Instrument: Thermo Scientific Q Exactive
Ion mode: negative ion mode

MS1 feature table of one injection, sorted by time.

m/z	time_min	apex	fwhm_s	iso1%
94.925	4.26	1.2e5	9	-
281.041	4.26	1.2e5	9	-
145.053	4.26	1.2e5	7	-
147.012	4.26	1.2e5	19	-
119.947	4.26	1.1e5	13	-
137.986	4.26	9.8e4	41	-
248.033	4.26	9.7e4	6	-
128.999	4.26	9.0e4	6	-
391.288	4.26	7.8e4	17	-
158.028	4.26	7.5e4	12	-
215.082	4.26	7.4e4	12	-
70.946	4.26	7.1e4	6	-
113.024	4.26	7.0e4	14	-
276.978	4.26	6.0e4	10	-
130.996	4.26	5.8e4	6	-
173.004	4.26	5.1e4	7	-
241.181	4.26	4.8e4	7	-
221.121	4.26	4.4e4	12	-
112.015	4.26	4.3e4	42	-
165.019	4.29	4.1e5	9	9
155.082	4.29	3.9e5	7	-
128.072	4.29	3.8e5	7	-
162.019	4.29	3.1e5	10	-
84.020	4.29	2.5e5	6	-
165.055	4.29	2.3e5	7	-
173.072	4.29	2.1e5	10	-
227.028	4.29	1.5e5	6	-
99.009	4.29	1.3e5	14	-
349.086	4.29	1.1e5	6	-
96.970	4.29	8.3e4	9	-
152.046	4.29	7.4e4	33	-
112.040	4.29	7.2e4	9	-
208.044	4.29	6.9e4	6	-
327.077	4.29	6.5e4	12	-
155.108	4.29	6.5e4	11	-
185.082	4.29	4.9e4	25	-
167.046	4.29	4.9e4	12	-
103.040	4.29	4.6e4	92	-
173.118	4.29	4.5e4	12	-
145.050	4.29	4.3e4	31	-
146.025	4.31	3.8e5	119	-
209.045	4.31	3.0e5	9	-
255.171	4.31	2.9e5	4	-
271.228	4.31	2.4e5	7	-
199.134	4.31	1.7e5	6	-
185.118	4.31	1.6e5	7	-
213.149	4.31	1.2e5	7	-
141.092	4.31	1.1e5	9	-
189.067	4.31	1.0e5	14	-
201.113	4.31	9.7e4	7	-
117.054	4.31	9.2e4	6	-
514.284	4.31	8.6e4	6	-
289.156	4.31	8.5e4	6	-
185.035	4.31	8.2e4	7	-
211.134	4.31	8.1e4	7	-
178.051	4.31	7.9e4	9	-
203.046	4.31	7.6e4	9	-
127.076	4.31	7.5e4	9	-
163.015	4.31	7.4e4	9	-
168.030	4.31	7.2e4	24	-
157.050	4.31	7.0e4	14	-
192.030	4.31	6.9e4	9	-
187.097	4.31	6.7e4	9	-
159.102	4.31	6.0e4	9	-
311.223	4.31	5.8e4	7	-
227.129	4.31	5.4e4	9	-
170.082	4.31	4.8e4	9	-
175.051	4.31	4.7e4	9	-
187.134	4.31	4.5e4	10	-
279.098	4.33	4.0e5	6	-
235.181	4.33	3.8e5	7	-
267.090	4.33	3.7e5	7	10
85.029	4.33	3.0e5	26	-
762.508	4.33	2.1e5	6	49
98.025	4.33	2.1e5	77	-
150.056	4.33	2.0e5	7	-
130.087	4.33	1.9e5	86	-
790.539	4.33	1.9e5	6	-
218.093	4.33	1.9e5	19	-
738.508	4.33	1.7e5	6	40
233.002	4.33	1.4e5	6	-
132.045	4.33	1.4e5	63	-
140.035	4.33	1.3e5	7	-
195.088	4.33	1.3e5	4	-
161.035	4.33	1.3e5	14	-
255.053	4.33	1.3e5	7	-
214.072	4.33	1.0e5	6	-
313.094	4.33	9.9e4	6	-
124.040	4.33	9.5e4	7	-
157.087	4.33	9.4e4	84	-
125.035	4.33	8.5e4	9	-
764.525	4.33	7.8e4	6	-
196.061	4.33	7.5e4	6	-
122.025	4.33	7.4e4	20	-
373.115	4.33	6.9e4	6	-
742.538	4.33	6.6e4	7	-
176.035	4.33	6.4e4	13	-
71.013	4.33	6.3e4	108	-
178.014	4.33	6.3e4	25	-
94.030	4.33	5.7e4	117	-
169.087	4.33	5.5e4	84	-
139.015	4.33	5.2e4	25	-
215.165	4.33	5.1e4	6	-
236.997	4.33	5.0e4	15	-
113.061	4.33	4.8e4	13	-
113.035	4.33	4.4e4	17	-
189.030	4.33	4.2e4	7	-
247.120	4.36	4.4e5	7	11
183.066	4.36	3.2e5	44	11
156.030	4.36	3.1e5	7	-
184.051	4.36	2.9e5	13	-
154.051	4.36	2.5e5	6	-
184.061	4.36	2.2e5	6	-
215.015	4.36	1.7e5	10	-
263.115	4.36	1.3e5	6	-
170.046	4.36	1.0e5	7	-
324.135	4.36	8.1e4	9	-
137.083	4.36	6.4e4	6	-
139.076	4.36	6.0e4	28	-
126.019	4.36	5.8e4	9	-
128.035	4.36	4.7e4	82	-
217.012	4.36	4.4e4	15	-
231.041	4.36	4.3e4	10	-
137.035	4.36	4.2e4	15	-
114.936	4.38	4.5e5	95	-
165.078	4.38	2.0e5	7	-
116.934	4.38	2.0e5	101	-
261.034	4.38	8.0e4	9	-
297.134	4.38	5.1e4	15	-
197.093	4.38	4.4e4	46	-
146.908	4.41	4.7e4	50	-
95.010	4.43	6.7e4	12	-
157.998	4.43	6.1e4	9	-
106.041	4.46	9.7e4	7	-
336.898	4.46	9.0e4	46	-
194.906	4.48	7.3e4	18	-
870.586	4.51	2.5e5	10	49
212.068	4.51	6.5e4	77	-
894.585	4.51	6.4e4	10	49
892.606	4.51	5.5e4	9	53
232.924	4.51	4.8e4	15	-
279.092	4.51	4.4e4	10	-
868.606	4.53	2.3e5	10	57
168.056	4.53	8.6e4	22	-
864.575	4.55	7.0e4	7	61
866.554	4.55	6.7e4	9	48
172.061	4.55	4.1e4	10	-
187.051	4.58	2.2e5	15	-
842.555	4.58	1.8e5	9	49
840.575	4.58	1.7e5	9	52
251.097	4.58	7.3e4	9	-
281.108	4.58	4.8e4	7	-
295.086	4.58	4.7e4	13	-
95.980	4.60	3.1e5	52	-
200.056	4.60	8.1e4	12	-
263.052	4.60	8.0e4	13	-
130.931	4.60	6.7e4	26	-
236.033	4.60	5.7e4	10	-
96.985	4.60	5.0e4	60	-
181.062	4.63	3.8e5	9	9
258.921	4.63	1.4e5	43	-
78.986	4.63	1.3e5	10	-
406.428	4.63	8.9e4	7	-
405.908	4.63	6.5e4	6	28
846.586	4.63	6.1e4	10	54
488.170	4.63	5.9e4	7	-
188.905	4.63	5.3e4	47	-
464.125	4.63	4.2e4	7	-
96.977	4.65	2.1e5	54	-
120.016	4.65	1.3e5	47	14
166.983	4.65	1.1e5	44	-
222.990	4.65	6.6e4	40	-
844.607	4.65	6.2e4	10	61
156.998	4.65	6.0e4	87	-
137.024	4.65	6.0e4	95	-
134.973	4.65	4.6e4	41	-
816.575	4.68	1.1e5	9	40
366.161	4.68	1.0e5	10	27
818.554	4.68	8.9e4	9	50
300.968	4.68	7.6e4	47	-
72.009	4.68	7.4e4	119	-
96.009	4.68	7.4e4	120	-
405.904	4.68	6.0e4	9	30
146.082	4.68	5.7e4	9	-
156.005	4.68	4.8e4	87	-
136.991	4.68	4.6e4	92	-
80.965	4.68	4.5e4	96	-
154.947	4.70	3.2e5	43	-
99.006	4.70	1.1e5	49	-
276.931	4.70	1.0e5	41	-
94.951	4.70	9.0e4	34	-
232.979	4.70	5.2e4	40	-
174.954	4.70	4.3e4	41	-
196.994	4.72	2.3e5	43	-
219.175	4.72	2.2e5	104	-
173.957	4.72	6.5e4	41	-
278.000	4.72	6.4e4	43	-
135.031	4.72	6.3e4	53	-
100.985	4.72	5.1e4	43	-
116.072	4.75	7.3e4	110	-
156.001	4.77	8.3e4	83	-
118.005	4.80	5.3e4	190	-
194.940	4.80	4.2e4	24	-
179.038	4.85	4.6e5	89	-
235.953	4.85	2.3e5	28	-
217.081	4.85	5.9e4	44	-
115.003	4.85	5.5e4	61	-
105.989	4.87	4.4e4	160	-
229.009	4.87	4.3e4	255	-
221.104	4.90	1.0e5	51	-
159.009	4.90	5.9e4	40	-
105.038	4.92	1.1e5	94	-
124.051	4.95	2.0e5	12	-
141.017	4.97	4.3e5	74	5
147.032	4.97	4.4e4	64	-
158.124	5.00	6.8e4	30	-
109.041	5.02	2.4e5	37	-
147.066	5.05	1.1e5	52	-
158.126	5.05	5.0e4	13	-
119.947	5.07	1.2e5	18	-
146.966	5.07	9.7e4	27	-
205.062	5.07	7.1e4	12	-
74.962	5.10	5.5e4	18	-
94.951	5.10	5.2e4	25	-
210.931	5.12	2.7e5	24	-
86.025	5.12	1.9e5	153	-
286.912	5.12	6.6e4	15	-
209.934	5.12	6.3e4	21	-
168.066	5.12	4.9e4	42	-
136.040	5.14	1.4e5	18	-
312.908	5.14	1.4e5	24	22
250.981	5.17	1.7e5	18	-
207.089	5.17	5.9e4	13	-
190.037	5.17	5.8e4	64	-
293.028	5.17	4.1e4	16	-
329.152	5.19	2.5e5	19	17
225.026	5.19	1.3e5	19	-
252.978	5.19	6.1e4	19	-
223.029	5.22	1.5e5	19	-
206.082	5.22	7.4e4	45	-
157.997	5.22	6.6e4	48	-
234.048	5.22	6.2e4	21	-
227.023	5.22	4.3e4	19	-
110.025	5.27	6.6e4	18	-
173.004	5.29	2.5e5	13	-
169.833	5.29	5.2e4	27	-
194.022	5.29	4.2e4	13	-
335.125	5.32	4.2e5	23	16
134.894	5.32	4.0e5	21	-
128.999	5.32	3.0e5	26	-
276.978	5.32	2.5e5	15	-
130.996	5.32	2.1e5	27	-
184.061	5.32	1.4e5	23	-
136.891	5.32	1.4e5	19	-
166.051	5.32	1.1e5	28	-
305.114	5.32	1.1e5	21	14
278.975	5.32	8.9e4	18	-
167.836	5.32	6.9e4	24	-
275.981	5.32	5.9e4	15	-
135.895	5.32	4.9e4	21	-
210.034	5.32	4.6e4	15	-
242.176	5.32	4.5e4	48	-
371.101	5.34	3.2e5	20	15
98.967	5.34	1.2e5	93	-
329.922	5.34	8.1e4	24	-
337.071	5.34	5.8e4	27	-
152.884	5.34	4.1e4	27	-
220.038	5.34	4.1e4	20	-
330.919	5.37	3.7e5	22	19
97.965	5.37	5.3e4	25	-
110.899	5.37	4.3e4	57	-
160.030	5.37	4.3e4	27	-
144.035	5.39	2.1e5	92	-
252.941	5.39	7.5e4	73	-
116.004	5.42	1.9e5	82	-
174.964	5.42	4.5e4	87	-
146.032	5.44	1.2e5	117	-
118.001	5.44	1.2e5	85	-
283.084	5.44	7.6e4	38	16
111.020	5.47	5.6e4	35	-
172.048	5.49	8.0e4	102	-
158.125	5.49	5.2e4	33	-
335.090	5.49	4.2e4	17	-
171.004	5.54	9.0e4	110	-
203.034	5.57	6.8e4	38	-
170.051	5.62	1.1e5	120	-
157.998	5.67	4.3e4	38	-
169.007	5.72	8.7e4	79	-
158.126	5.77	4.2e4	11	-
224.007	5.80	1.2e5	111	-
222.010	5.80	1.1e5	84	-
257.068	5.85	1.6e5	13	12
278.054	5.85	6.5e4	118	-
223.054	5.87	6.6e4	117	-
276.057	5.92	5.1e4	105	-
226.004	6.02	5.3e4	80	-
301.107	6.12	1.2e5	34	-
333.109	6.19	9.4e4	73	-
303.104	6.19	4.2e4	29	-
252.039	6.22	4.9e4	111	-
236.033	6.32	5.5e4	29	-
157.998	6.32	4.4e4	26	-
335.125	6.34	2.3e5	29	16
371.101	6.34	1.6e5	28	17
659.331	6.56	4.2e4	13	-
168.137	6.63	1.9e5	24	-
841.999	6.63	4.6e4	9	-
221.154	6.65	1.7e5	36	-
309.171	6.65	5.2e4	44	-
675.001	6.70	4.2e4	16	69
150.114	6.73	7.6e4	21	-
204.136	6.73	5.5e4	37	-
871.342	6.73	4.5e4	19	-
168.135	6.75	2.4e5	23	-
360.120	6.75	6.4e4	38	-
236.105	6.77	2.3e5	37	15
121.053	6.77	7.8e4	34	-
205.039	6.77	5.2e4	30	-
332.153	6.77	5.0e4	39	-
136.863	6.77	4.4e4	51	-
74.024	6.80	2.8e5	44	-
203.042	6.80	1.6e5	23	-
227.087	6.80	1.4e5	21	-
218.935	6.80	1.1e5	21	-
170.073	6.80	6.6e4	26	-
136.040	6.80	6.5e4	38	-
220.147	6.80	6.0e4	39	-
120.045	6.80	5.2e4	40	-
942.014	6.80	4.4e4	26	-
943.012	6.80	4.3e4	23	-
89.035	6.80	4.2e4	59	-
154.062	6.82	4.6e5	47	-
108.045	6.82	2.1e5	41	-
169.064	6.82	7.8e4	37	-
147.012	6.82	4.7e4	17	-
242.078	6.82	4.5e4	53	-
786.000	6.82	4.4e4	20	-
92.034	6.84	3.7e5	47	-
182.057	6.84	8.6e4	43	-
207.047	6.84	5.2e4	59	-
167.996	6.87	2.2e5	40	-
115.040	6.89	3.8e5	39	-
121.032	6.89	2.2e5	44	-
287.612	6.89	1.4e5	10	-
151.062	6.89	6.8e4	57	-
295.609	6.89	5.7e4	7	-
218.933	6.91	1.4e5	40	-
117.038	6.91	5.9e4	40	-
140.922	6.91	5.2e4	53	-
142.918	6.91	5.0e4	55	-
89.043	6.94	1.5e5	43	-
328.168	6.94	7.2e4	52	-
136.863	6.94	5.9e4	10	-
149.998	6.96	7.6e4	24	-
375.114	6.96	5.7e4	21	-
219.140	6.99	1.3e5	23	-
288.620	6.99	9.5e4	7	-
135.048	6.99	5.7e4	37	-
213.052	7.03	1.3e5	36	-
219.142	7.03	1.2e5	20	-
211.036	7.03	1.0e5	28	-
213.017	7.03	6.4e4	40	-
217.030	7.03	4.5e4	50	-
179.035	7.06	1.3e5	13	-
189.036	7.06	6.8e4	54	-
183.041	7.06	6.3e4	37	-
187.039	7.08	2.3e5	51	-
221.041	7.08	1.6e5	48	-
165.056	7.08	1.1e5	9	-
220.929	7.08	4.3e4	43	-
642.994	7.08	4.1e4	41	-
568.995	7.10	6.0e4	41	-
309.088	7.10	4.4e4	6	-
782.005	7.10	4.3e4	14	-
296.617	7.13	3.0e5	9	25
295.609	7.13	2.2e5	7	-
135.020	7.13	1.7e5	6	-
91.030	7.13	1.5e5	6	-
225.051	7.13	6.6e4	114	-
221.139	7.13	4.6e4	43	-
167.035	7.15	9.3e4	17	-
327.181	7.15	9.1e4	7	-
254.082	7.15	4.4e4	13	-
885.549	7.18	2.8e5	6	57
149.024	7.18	2.6e5	46	-
241.030	7.18	1.3e5	10	-
218.935	7.18	1.2e5	18	-
391.070	7.18	1.0e5	13	-
243.046	7.18	8.2e4	11	-
223.038	7.18	5.7e4	34	-
512.268	7.18	5.3e4	7	-
243.027	7.18	5.0e4	10	-
206.082	7.20	4.5e5	7	-
252.054	7.20	3.2e5	7	-
231.077	7.20	2.5e5	6	-
127.897	7.20	2.2e5	18	-
172.088	7.20	1.4e5	6	-
254.052	7.20	1.1e5	6	-
311.104	7.20	9.9e4	6	-
216.078	7.20	9.3e4	6	-
